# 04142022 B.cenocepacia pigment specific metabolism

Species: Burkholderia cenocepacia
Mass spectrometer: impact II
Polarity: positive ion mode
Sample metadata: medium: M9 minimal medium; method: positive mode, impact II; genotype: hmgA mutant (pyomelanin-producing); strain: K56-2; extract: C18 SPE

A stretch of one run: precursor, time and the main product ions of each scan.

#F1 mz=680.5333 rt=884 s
ProductMz	norm. int.
231.1431	113
240.1487	22
350.2581	597
350.7600	243
351.2617	56
353.2665	1000
354.2699	200
359.2644	21
387.2422	21
515.3958	278
515.8973	164
516.3990	59

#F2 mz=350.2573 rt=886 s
ProductMz	norm. int.
95.0860	145
112.0280	160
131.0013	406
149.0123	154
223.0497	91
231.1419	110
239.2363	210
295.1942	202
313.2057	161
313.2740	323
331.2151	249
350.2566	1000

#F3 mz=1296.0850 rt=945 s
ProductMz	norm. int.
637.3072	65
659.2870	1000
659.7867	50
660.2917	337
661.2948	65
977.4376	219
977.9382	249
978.4407	152
978.9420	48
1293.6053	61
1294.1124	52
1296.0879	391

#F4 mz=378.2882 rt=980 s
ProductMz	norm. int.
85.1012	127
95.0851	226
109.1012	122
112.0277	260
131.0015	337
149.0107	220
223.0487	145
267.2686	243
323.2265	283
341.2329	167
341.3038	450
359.2472	243
378.2892	1000

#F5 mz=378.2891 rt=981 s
ProductMz	norm. int.
95.0848	136
112.0282	215
131.0016	324
267.2664	276
323.2234	165
341.2376	179
341.3037	325
359.3167	141
378.2884	1000

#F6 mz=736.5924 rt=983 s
ProductMz	norm. int.
378.2882	144
378.7901	63
381.2973	1000
382.3014	154
557.4424	122
557.9431	74
558.4446	37

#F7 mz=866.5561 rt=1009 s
ProductMz	norm. int.
212.2016	69
234.1827	43
283.1192	78
326.1750	112
356.1741	301
357.1788	37
425.2303	68
443.2434	88
611.3665	128
680.4249	181
681.4261	54
793.5048	52
866.5612	1000

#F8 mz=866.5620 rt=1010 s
ProductMz	norm. int.
212.2013	63
234.1827	24
283.1208	92
326.1759	87
327.1765	21
356.1743	312
357.1796	50
425.2315	87
443.2409	100
520.3030	21
611.3682	97
612.3750	34
680.4236	143
681.4290	53
793.5056	48
866.5605	1000

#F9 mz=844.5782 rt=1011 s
ProductMz	norm. int.
212.2005	205
213.2035	35
272.1793	27
290.1899	35
316.1808	917
317.1841	111
334.1922	403
335.1947	58
360.1825	24
385.2390	39
403.2495	91
571.3752	1000
572.3777	308
573.3774	36

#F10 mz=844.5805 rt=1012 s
ProductMz	norm. int.
212.2012	216
213.2051	32
272.1807	25
290.1913	42
316.1815	965
317.1850	150
334.1930	390
335.1954	64
360.1822	29
385.2402	51
403.2512	91
571.3762	1000
572.3792	279
573.3820	37

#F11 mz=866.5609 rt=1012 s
ProductMz	norm. int.
212.2016	78
234.1834	33
283.1212	80
312.1727	24
326.1762	112
338.1631	19
356.1741	329
357.1769	50
425.2329	93
426.2339	24
443.2420	87
444.2442	20
520.3072	26
538.3146	22
611.3704	118
612.3734	30
680.4259	169
681.4300	69
793.5091	54
866.5626	1000

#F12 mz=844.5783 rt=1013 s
ProductMz	norm. int.
212.2013	182
213.2046	27
272.1820	28
290.1911	45
316.1819	927
317.1851	140
334.1924	359
335.1957	54
360.1833	31
385.2411	56
403.2506	89
571.3763	1000
572.3793	284
573.3834	39

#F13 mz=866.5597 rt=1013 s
ProductMz	norm. int.
212.2020	51
234.1824	35
283.1221	103
301.1328	16
312.1741	21
326.1766	116
356.1744	336
357.1779	50
425.2335	108
426.2352	26
443.2436	88
444.2466	16
520.3068	24
538.3178	27
593.3577	32
611.3699	126
612.3726	35
680.4273	151
681.4315	48
793.5097	57
794.5120	26
866.5629	1000

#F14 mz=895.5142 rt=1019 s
ProductMz	norm. int.
178.1199	36
232.1663	41
234.1821	111
237.0418	34
238.0509	46
248.1624	64
250.1774	90
254.0453	56
256.0600	81
265.1883	103
278.1843	35
294.1779	51
336.1109	147
337.1188	108
338.1250	131
351.1216	38
355.1278	47
368.1251	75
369.1299	61
623.3206	57
893.5165	72
895.5146	1000

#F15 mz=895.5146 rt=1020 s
ProductMz	norm. int.
178.1189	73
198.9901	36
232.1671	58
234.1828	76
237.0415	42
248.1631	66
250.1769	69
256.0594	88
265.1882	98
294.1783	52
324.1225	41
336.1109	134
337.1163	156
338.1252	137
354.1213	51
355.1285	39
366.1090	42
368.1230	76
369.1306	64
623.3190	51
893.5200	94
895.5134	1000

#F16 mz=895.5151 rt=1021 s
ProductMz	norm. int.
178.1193	57
232.1687	42
234.1828	102
236.0342	45
237.0414	52
248.1614	70
250.1769	120
254.0446	49
256.0599	66
265.1896	105
336.1107	162
337.1186	163
338.1271	87
351.1199	51
354.1210	55
355.1276	62
366.1107	52
368.1237	84
369.1344	50
623.3187	53
893.5174	68
895.5137	1000

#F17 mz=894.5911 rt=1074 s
ProductMz	norm. int.
212.2006	30
234.1836	19
240.2317	26
283.1197	50
311.1534	35
326.1735	54
356.1735	196
357.1753	38
384.2047	81
425.2292	63
443.2420	56
453.2616	26
611.3670	45
639.3973	70
640.3998	28
680.4199	63
708.4539	102
709.4586	45
821.5370	46
894.5899	1000

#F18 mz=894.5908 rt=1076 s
ProductMz	norm. int.
212.2008	36
283.1206	59
326.1748	61
356.1735	198
384.2026	70
425.2312	52
443.2410	57
611.3676	56
639.3978	87
680.4229	55
708.4548	101
709.4594	51
821.5392	79
894.5907	1000

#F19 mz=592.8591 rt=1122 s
ProductMz	norm. int.
73.0521	48
86.0603	86
86.0973	26
100.0760	39
114.0920	61
127.1114	38
128.1078	36
157.1463	393
158.1497	53
189.1373	49
201.1599	28
212.2009	44
214.1806	29
227.2118	155
228.2144	27
244.2148	1000
245.2175	205
274.2125	77
504.2249	53
505.2267	36
506.2279	41
508.2320	26

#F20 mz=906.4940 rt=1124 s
ProductMz	norm. int.
435.1670	162
436.1685	63
504.2252	491
505.2275	254
506.2276	138
534.2230	484
535.2266	254
536.2244	163
552.2336	61
573.2955	111
574.3003	125
575.3013	78
642.3513	112
643.3537	56
644.3549	53
647.3125	69
690.3608	121
692.3643	58
876.4958	474
877.5018	357
878.4993	186
906.4948	1000

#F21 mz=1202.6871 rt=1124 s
ProductMz	norm. int.
760.3514	51
829.4073	146
830.4102	63
831.4115	65
942.4951	46
1015.5441	411
1016.5464	329
1017.5494	243
1018.5480	86
1019.5468	92
1128.6310	84
1129.6290	68
1130.6348	59
1202.6831	1000

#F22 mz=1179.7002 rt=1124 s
ProductMz	norm. int.
534.2234	80
535.2281	35
536.2231	27
575.3051	28
604.3020	66
605.3046	46
606.3024	36
642.3546	35
690.3611	359
691.3630	146
692.3627	114
720.3599	65
722.3618	28
846.4979	28
876.5015	72
877.4969	34
878.4974	33
906.4950	1000
907.4960	629
908.4960	464
909.4990	108
910.5029	58

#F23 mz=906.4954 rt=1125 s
ProductMz	norm. int.
212.2012	57
435.1671	121
436.1715	56
504.2250	505
505.2285	226
506.2277	166
517.2357	47
534.2230	462
535.2244	234
536.2247	156
573.2931	89
574.3013	126
575.3049	62
642.3510	98
647.3052	47
690.3601	120
876.4963	465
877.4980	249
878.4992	214
906.4953	1000

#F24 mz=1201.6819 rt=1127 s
ProductMz	norm. int.
760.3563	43
829.4090	107
830.4117	81
1015.5480	375
1016.5521	258
1017.5505	205
1018.5511	61
1128.6288	82
1129.6318	58
1201.6838	1000

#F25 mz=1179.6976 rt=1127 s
ProductMz	norm. int.
534.2244	60
604.3015	78
642.3596	43
690.3618	353
691.3655	185
692.3652	125
720.3601	62
876.4992	80
877.5012	53
906.4967	1000
907.4995	593
908.4984	493
909.5026	111
910.5005	67

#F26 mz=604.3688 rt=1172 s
ProductMz	norm. int.
73.0526	58
86.0603	98
100.0759	44
114.0918	46
127.1116	33
128.1079	39
157.1463	365
158.1501	34
185.1774	95
189.1374	43
212.2007	32
227.2123	145
244.2146	1000
245.2178	139
255.2433	52
272.2455	299
273.2489	41
274.2135	68
504.2249	77
505.2297	31
506.2249	35
534.2228	35

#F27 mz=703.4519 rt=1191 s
ProductMz	norm. int.
563.5042	43
703.4551	1000

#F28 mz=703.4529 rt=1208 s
ProductMz	norm. int.
119.0856	27
703.4541	1000

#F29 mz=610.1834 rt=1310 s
ProductMz	norm. int.
73.0465	1000
147.0654	375
149.0449	395
167.0552	144
221.0835	506
222.0850	92
239.0941	407
266.9982	364
267.9993	104
268.9808	86
281.0508	280
282.0543	93
285.0096	482
286.0103	140
299.0624	430
300.0630	96
355.0695	988
356.0694	229
357.0677	121
400.9838	112
418.9963	107
610.1823	753

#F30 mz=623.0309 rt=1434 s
ProductMz	norm. int.
331.9551	230
393.9697	344
413.9771	234
477.9901	444
540.0063	598
558.0159	236
623.0291	1000
